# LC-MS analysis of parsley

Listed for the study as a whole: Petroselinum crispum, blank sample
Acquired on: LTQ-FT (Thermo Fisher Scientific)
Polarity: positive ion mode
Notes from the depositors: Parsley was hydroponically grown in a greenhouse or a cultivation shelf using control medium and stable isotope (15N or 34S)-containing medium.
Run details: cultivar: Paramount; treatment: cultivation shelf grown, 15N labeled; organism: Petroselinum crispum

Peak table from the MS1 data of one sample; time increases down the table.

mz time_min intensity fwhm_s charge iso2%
786.5992 11.02 1.9e4 9 - -
800.5752 11.02 1.9e4 11 - -
868.5634 11.02 1.7e4 9 - -
602.7012 11.02 1.5e4 20 - -
668.6911 11.02 1.5e4 11 - -
686.6634 11.02 1.4e4 18 - -
752.6539 11.02 1.3e4 9 - -
770.6253 11.02 1.3e4 11 - -
190.9123 11.06 1.3e4 21 - -
276.8720 11.09 2.5e4 17 - -
494.9485 11.09 2.2e4 9 - -
494.8112 11.13 4.0e4 17 - -
410.9869 11.13 3.6e4 11 - -
578.7730 11.13 3.4e4 17 - -
258.9001 11.13 2.9e4 21 - -
428.8216 11.13 2.5e4 19 - -
410.8494 11.13 2.4e4 17 - -
420.9116 11.13 2.2e4 11 - -
336.9497 11.13 2.0e4 13 - -
578.9102 11.13 1.9e4 11 - -
664.7334 11.13 1.6e4 15 - -
504.8735 11.13 1.5e4 13 - -
762.6705 11.16 7.2e4 15 1 54
862.6069 11.16 7.2e4 15 1 67
342.8616 11.16 7.0e4 19 - -
846.6330 11.16 5.7e4 15 1 53
662.7350 11.16 4.0e4 17 - -
746.6971 11.16 3.6e4 15 - -
930.5959 11.16 3.6e4 13 - -
830.6594 11.16 2.8e4 15 1 52
932.5944 11.16 2.4e4 15 - -
542.8292 11.16 1.9e4 13 - -
914.6217 11.16 1.9e4 15 - -
748.6952 11.16 1.5e4 15 - -
730.7239 11.16 1.5e4 15 - -
1014.5597 11.16 1.5e4 15 - -
814.6852 11.16 1.3e4 13 - -
1016.5583 11.16 1.3e4 15 - -
794.6182 11.20 9.7e4 12 1 67
546.7295 11.20 4.6e4 15 - -
878.5812 11.20 4.4e4 14 1 68
946.5694 11.20 2.8e4 13 1 67
462.7676 11.20 2.5e4 19 - -
962.5442 11.20 2.1e4 14 - -
630.6914 11.20 1.9e4 14 - -
964.5425 11.20 1.7e4 15 - -
714.6526 11.20 1.6e4 23 - -
1030.5335 11.20 1.4e4 13 1 83
798.6159 11.20 1.3e4 14 - -
208.8844 11.23 2.5e4 25 - -
374.8023 11.23 1.5e4 23 - -
378.8060 11.23 1.4e4 23 - -
448.7631 11.27 5.4e4 10 - -
868.5729 11.27 3.0e4 12 - -
786.6085 11.27 2.3e4 12 - -
702.6468 11.27 2.1e4 10 - -
602.7107 11.27 1.7e4 10 - -
870.5708 11.27 1.7e4 12 - -
450.7617 11.27 1.5e4 10 - -
852.5993 11.27 1.4e4 12 - -
854.5964 11.27 1.4e4 10 - -
616.6866 11.30 5.9e4 12 1 37
532.7247 11.30 4.9e4 12 - -
700.6485 11.30 4.6e4 10 - -
516.7507 11.30 3.4e4 12 - -
600.7128 11.30 3.2e4 12 - -
784.6107 11.30 3.2e4 12 - -
684.6744 11.30 3.0e4 12 - -
432.7892 11.30 2.7e4 10 - -
326.8454 11.30 2.4e4 10 - -
212.8522 11.30 2.1e4 14 - -
364.8014 11.30 2.0e4 10 - -
768.6365 11.30 2.0e4 12 - -
534.7229 11.30 1.8e4 12 - -
298.8120 11.30 1.5e4 12 - -
668.6583 11.30 1.5e4 10 - -
500.7348 11.30 1.5e4 10 - -
952.5351 11.30 1.4e4 12 - -
804.5811 11.30 1.3e4 10 - -
800.5841 11.33 9.3e4 10 1 63
516.7085 11.33 9.0e4 10 - -
684.6321 11.33 8.5e4 10 - -
382.7734 11.33 7.9e4 12 - -
432.7469 11.33 7.5e4 10 - -
718.6202 11.33 7.2e4 10 - -
296.8137 11.33 6.0e4 12 - -
258.8578 11.33 5.6e4 12 - -
678.6662 11.33 4.8e4 10 - -
884.5465 11.33 4.3e4 10 1 85
550.6970 11.33 3.8e4 12 - -
397.0333 11.33 3.8e4 10 - -
646.6757 11.33 3.7e4 10 - -
768.5941 11.33 3.7e4 12 - -
806.5506 11.33 3.7e4 10 - -
686.6305 11.33 3.2e4 10 - -
970.5073 11.33 3.1e4 10 - -
600.6707 11.33 3.1e4 12 - -
344.8175 11.33 3.0e4 12 - -
968.5091 11.33 2.6e4 10 - -
808.5487 11.33 2.4e4 10 - -
892.5123 11.33 2.2e4 8 - -
680.6641 11.33 2.0e4 10 - -
890.5128 11.33 2.0e4 10 - -
503.2190 11.33 1.7e4 6 - -
419.2574 11.33 1.6e4 8 - -
602.6688 11.33 1.5e4 12 - -
613.8293 11.33 1.5e4 21 - -
581.5239 11.33 1.5e4 19 - -
1054.4707 11.33 1.4e4 10 - -
648.6743 11.33 1.4e4 10 - -
468.7335 11.33 1.3e4 10 - -
313.0717 11.37 6.7e4 10 - -
394.7909 11.37 4.3e4 12 - -
518.7066 11.37 2.7e4 10 - -
770.5919 11.37 2.1e4 10 - -
434.7453 11.37 1.9e4 10 - -
480.9952 11.37 1.8e4 10 - -
736.6040 11.37 1.7e4 10 - -
649.9366 11.37 1.3e4 30 - -
568.6807 11.40 1.9e4 8 - -
484.7188 11.40 1.9e4 11 - -
652.6425 11.40 1.3e4 8 - -
310.8292 11.44 4.5e4 11 - -
269.1003 11.44 2.5e4 9 - -
446.7625 11.44 2.3e4 9 - -
272.8733 11.44 1.6e4 9 - -
308.9438 11.48 4.5e4 7 - -
381.0796 11.51 1.8e4 9 - -
477.1710 11.55 6.9e4 9 - -
395.0846 11.55 2.9e4 9 - -
457.0693 11.55 2.3e4 9 - -
487.1553 11.55 2.2e4 11 1 -
268.1056 11.55 2.0e4 9 - -
395.0586 11.55 1.9e4 15 - -
631.1741 11.55 1.7e4 9 - -
279.1336 11.55 1.6e4 9 - -
437.1082 11.55 1.5e4 9 - -
270.1059 11.55 1.4e4 9 - -
653.2020 11.59 7.3e4 6 - -
491.1373 11.59 2.9e4 8 - -
405.1265 11.59 2.3e4 13 - -
365.1230 11.62 4.1e4 6 - -
409.0997 11.62 2.6e4 8 - -
483.1365 11.62 1.4e4 8 - -
596.0838 11.65 1.9e4 12 - -
645.1881 11.65 1.6e4 8 - -
557.1103 11.65 1.6e4 26 - -
395.1007 11.65 1.5e4 8 - -
480.3942 11.65 1.5e4 8 - -
499.1152 11.68 5.9e4 24 1 -
646.1698 11.68 4.9e4 10 1 -
498.1075 11.68 3.2e4 10 - -
613.8498 11.68 2.6e4 10 - -
581.5444 11.68 2.3e4 13 - -
526.1614 11.68 2.1e4 12 - -
552.4656 11.68 2.1e4 10 - -
491.1858 11.68 1.8e4 17 - -
480.4101 11.68 1.6e4 15 - -
467.1654 11.68 1.4e4 24 - -
297.1279 11.72 3.1e4 13 - -
815.2890 11.72 3.1e4 13 1 -
864.3403 11.72 1.8e4 22 - -
983.7509 11.72 1.6e4 9 - -
839.1562 11.72 1.4e4 38 - -
741.3212 11.76 5.5e4 16 2 -
642.2469 11.76 3.5e4 22 2 -
613.8161 11.76 3.1e4 15 - -
581.5079 11.76 2.9e4 13 - -
552.4388 11.76 2.7e4 30 - -
690.5389 11.76 2.5e4 15 - -
519.2102 11.76 2.3e4 54 - -
612.6435 11.76 2.2e4 33 - -
641.7475 11.76 2.2e4 20 - -
502.2162 11.76 1.6e4 13 - -
333.1333 11.76 1.5e4 13 - -
563.8336 11.76 1.4e4 29 - -
789.1821 11.76 1.4e4 17 - -
983.0795 11.76 1.3e4 9 3 -
297.1286 11.79 4.3e4 14 - -
815.3520 11.79 3.8e4 16 2 -
592.2612 11.79 3.3e4 16 - -
562.9504 11.79 2.9e4 54 - -
517.7152 11.79 2.8e4 54 - -
962.9161 11.79 2.8e4 16 1 -
614.7386 11.79 2.8e4 32 - -
526.1350 11.79 2.5e4 11 - -
750.2008 11.79 2.4e4 52 - -
967.4150 11.79 2.4e4 50 - -
516.9705 11.79 2.2e4 32 - -
560.3184 11.79 2.2e4 29 - -
677.0204 11.79 2.2e4 33 - -
814.8538 11.79 2.1e4 20 - -
1086.1332 11.79 2.0e4 9 3 -
562.0705 11.79 2.0e4 50 - -
747.0831 11.79 1.9e4 33 - -
748.6387 11.79 1.8e4 32 - -
1333.5694 11.79 1.8e4 9 - -
673.2171 11.79 1.7e4 32 - -
675.7477 11.79 1.6e4 45 - -
1070.1043 11.79 1.4e4 16 - -
847.0636 11.79 1.4e4 54 - -
963.4152 11.83 5.6e4 11 1 -
888.8845 11.83 3.2e4 16 - -
889.8836 11.83 3.0e4 16 2 -
964.8192 11.83 2.9e4 54 - -
613.8271 11.83 2.9e4 18 - -
581.5216 11.83 2.8e4 18 - -
843.0917 11.83 2.7e4 50 - -
962.2373 11.83 2.6e4 48 - -
888.7188 11.83 2.6e4 11 3 -
740.8226 11.83 2.6e4 16 - -
667.2883 11.83 2.5e4 16 2 -
552.4460 11.83 2.4e4 35 - -
649.9330 11.83 2.4e4 12 - -
1037.9462 11.83 2.2e4 16 2 -
445.1961 11.83 2.2e4 18 - -
561.1934 11.83 2.2e4 56 - -
480.3869 11.83 2.1e4 11 - -
790.3421 11.83 2.1e4 16 3 -
921.7098 11.83 1.7e4 16 3 -
441.9582 11.83 1.6e4 15 - -
1381.0467 11.83 1.6e4 23 - -
409.2208 11.83 1.5e4 24 - -
736.5867 11.83 1.4e4 18 - -
1070.4376 11.83 1.4e4 13 - -
613.6892 11.83 1.3e4 36 - -
889.7180 11.87 6.7e4 14 - -
890.0517 11.87 3.1e4 16 3 -
987.4264 11.87 2.2e4 16 3 -
519.2260 11.87 2.1e4 12 2 -
959.6692 11.87 2.1e4 45 - -
1135.8204 11.87 2.0e4 14 3 -
593.2429 11.87 1.9e4 18 - -
1120.5999 11.87 1.8e4 31 - -
481.1323 11.87 1.8e4 32 - -
1036.9476 11.87 1.7e4 13 - -
1012.4021 11.87 1.6e4 20 - -
518.4615 11.87 1.5e4 33 - -
518.8356 11.87 1.5e4 50 - -
610.5630 11.87 1.5e4 50 - -
1284.2173 11.87 1.4e4 11 - -
716.2777 11.91 2.8e4 20 1 -
581.5303 11.91 2.5e4 36 - -
690.5642 11.91 2.2e4 48 - -
552.4530 11.91 2.2e4 48 - -
649.9448 11.91 2.0e4 28 - -
526.1478 11.91 1.9e4 30 - -
864.8423 11.91 1.9e4 7 - -
1124.1039 11.91 1.8e4 31 - -
1122.3490 11.91 1.7e4 28 - -
790.3081 11.91 1.7e4 22 2 -
863.8410 11.91 1.4e4 16 - -
736.5989 11.91 1.4e4 28 - -
1181.4145 11.95 2.9e4 13 1 -
613.8366 11.95 2.5e4 36 - -
642.7484 11.95 1.8e4 9 - -
839.2960 11.95 1.6e4 11 - -
1127.6290 11.95 1.6e4 29 - -
543.1725 11.98 3.9e4 15 - -
149.0567 11.98 2.2e4 6 - -
691.2332 11.98 1.4e4 9 - -
259.1070 12.05 2.5e4 12 - -
451.1231 12.05 2.2e4 14 - -
652.2402 12.05 1.5e4 12 - -
149.0570 12.08 6.0e4 14 - -
149.0576 12.08 4.3e4 14 - -
506.1685 12.08 1.8e4 8 - -
623.2268 12.08 1.6e4 10 - -
491.1856 12.11 6.9e4 10 1 -
623.2140 12.14 2.6e4 12 1 -
419.1518 12.14 2.5e4 12 1 -
395.1073 12.14 2.4e4 12 - -
565.2217 12.14 1.7e4 8 - -
389.1413 12.18 1.6e4 14 - -
507.1674 12.18 1.6e4 16 - -
221.0410 12.18 1.5e4 8 - -
565.2088 12.21 7.4e4 12 1 -
303.1412 12.21 1.5e4 14 - -
493.1019 12.21 1.4e4 14 - -
301.0849 12.21 1.3e4 8 - -
517.0605 12.24 1.7e4 12 - -
455.1155 12.24 1.5e4 10 - -
221.0415 12.28 3.8e4 16 1 9
418.0763 12.28 3.4e4 14 - -
683.2351 12.28 3.0e4 10 1 -
392.1245 12.28 2.5e4 14 2 -
389.1230 12.28 1.8e4 18 - -
581.5369 12.28 1.7e4 23 - -
493.1782 12.28 1.7e4 18 - -
183.0844 12.28 1.6e4 14 - -
413.1051 12.28 1.5e4 10 - -
649.9502 12.28 1.5e4 21 - -
201.1091 12.28 1.4e4 12 - -
463.1416 12.28 1.3e4 12 - -
221.0423 12.31 6.6e4 14 1 5
325.1118 12.31 3.9e4 8 - -
281.0631 12.31 3.8e4 16 1 -
201.1100 12.31 2.2e4 21 - -
479.1731 12.31 2.2e4 12 1 -
443.1156 12.31 1.7e4 12 - -
383.0948 12.34 9.2e4 14 1 5
997.3569 12.34 2.4e4 8 1 -
363.1627 12.34 2.4e4 15 - -
267.1205 12.34 2.0e4 21 - -
313.1260 12.34 1.3e4 21 - -
639.2111 12.38 9.6e4 19 1 5
887.2641 12.38 7.5e4 13 1 -
867.3314 12.38 3.3e4 13 1 -
652.2296 12.38 3.2e4 15 - -
462.1308 12.38 2.5e4 15 2 -
771.2900 12.38 2.1e4 15 1 -
1143.3809 12.38 1.5e4 17 1 -
866.3354 12.38 1.5e4 11 - -
345.1393 12.41 5.8e4 17 1 -
815.2798 12.41 2.9e4 13 1 -
669.2455 12.41 2.7e4 15 1 -
623.1760 12.41 2.6e4 17 2 -
783.2176 12.41 1.9e4 13 - -
613.8520 12.41 1.6e4 15 - -
581.5450 12.41 1.4e4 15 - -
690.5797 12.41 1.4e4 13 - -
552.4689 12.41 1.3e4 19 - -
526.1617 12.41 1.3e4 15 - -
543.1176 12.45 5.5e4 19 1 5
723.1961 12.45 4.1e4 11 1 21
527.1590 12.45 3.1e4 17 1 -
703.2638 12.45 2.9e4 11 - -
784.2217 12.45 2.8e4 13 2 -
865.3172 12.45 2.4e4 15 - -
595.2216 12.45 2.4e4 17 1 -
607.2012 12.45 2.3e4 13 - -
1047.2413 12.45 1.8e4 17 1 -
360.1505 12.45 1.7e4 13 - -
525.1892 12.45 1.6e4 17 1 -
864.3206 12.45 1.4e4 13 - -
829.2839 12.45 1.4e4 11 1 -
1036.3086 12.45 1.3e4 13 2 -
579.2266 12.49 9.5e4 13 1 -
1026.3732 12.49 8.1e4 15 - -
625.2321 12.49 6.0e4 17 - -
705.1855 12.49 5.5e4 13 1 -
885.2496 12.49 5.3e4 15 1 -
361.1474 12.49 5.2e4 13 - -
207.1386 12.49 4.3e4 7 1 -
685.2165 12.49 4.1e4 11 1 -
609.2374 12.49 3.2e4 15 1 -
550.2350 12.49 2.4e4 13 1 -
1107.3246 12.49 2.1e4 15 1 15
639.2244 12.49 2.1e4 17 - -
653.1843 12.49 2.0e4 13 - -
945.2717 12.49 1.9e4 15 1 -
603.1539 12.49 1.9e4 13 - -
417.1739 12.49 1.6e4 13 - -
423.0904 12.49 1.5e4 15 - -
684.2563 12.49 1.5e4 11 - -
427.1581 12.49 1.5e4 13 - -
1031.3298 12.49 1.5e4 15 1 -
860.3279 12.49 1.4e4 9 2 -
847.2930 12.49 1.3e4 13 1 -
652.2426 12.52 2.7e4 15 - -
277.1181 12.52 2.5e4 6 - -
1191.4270 12.63 5.7e4 13 1 17
697.2647 12.63 2.9e4 13 - -
651.2466 12.63 1.4e4 13 - -
493.2019 12.67 4.2e4 13 - -
783.2170 12.78 8.4e4 6 1 -
477.1586 12.78 2.9e4 11 - -
738.1523 12.78 1.7e4 13 - -
523.1669 12.78 1.4e4 9 - -
724.1994 12.82 5.8e4 60 1 -
1065.3139 12.82 3.2e4 8 1 12
490.1905 12.82 1.8e4 10 - -
463.1797 12.82 1.8e4 40 - -
963.3454 12.82 1.7e4 10 - -
473.1768 12.82 1.4e4 16 - -
489.1952 12.82 1.4e4 31 - -
447.1845 12.85 7.0e4 20 1 -
288.0927 12.85 5.1e4 6 - -
278.1133 12.85 3.9e4 8 1 103
1045.3812 12.85 3.6e4 51 1 -
307.1026 12.85 2.6e4 6 - -
620.2303 12.85 1.9e4 12 - -
759.2910 12.85 1.7e4 22 - -
613.8301 12.85 1.5e4 28 - -
945.3356 12.85 1.4e4 10 - -
603.2167 12.85 1.4e4 10 - -
342.1398 12.88 6.2e4 6 - -
579.2271 12.88 5.7e4 22 1 -
477.1952 12.88 4.1e4 14 1 -
433.1690 12.88 1.7e4 26 - -
765.2700 12.88 1.6e4 10 - -
613.8525 12.88 1.3e4 12 - -
487.1542 12.91 3.6e4 22 1 -
847.2928 12.91 1.8e4 26 1 -
507.2060 12.91 1.5e4 31 1 -
519.2098 12.91 1.4e4 28 1 -
973.3262 12.94 6.5e4 16 1 11
361.1348 12.94 3.5e4 22 - -
704.2676 12.94 2.7e4 56 - -
361.1415 12.94 2.5e4 31 1 -
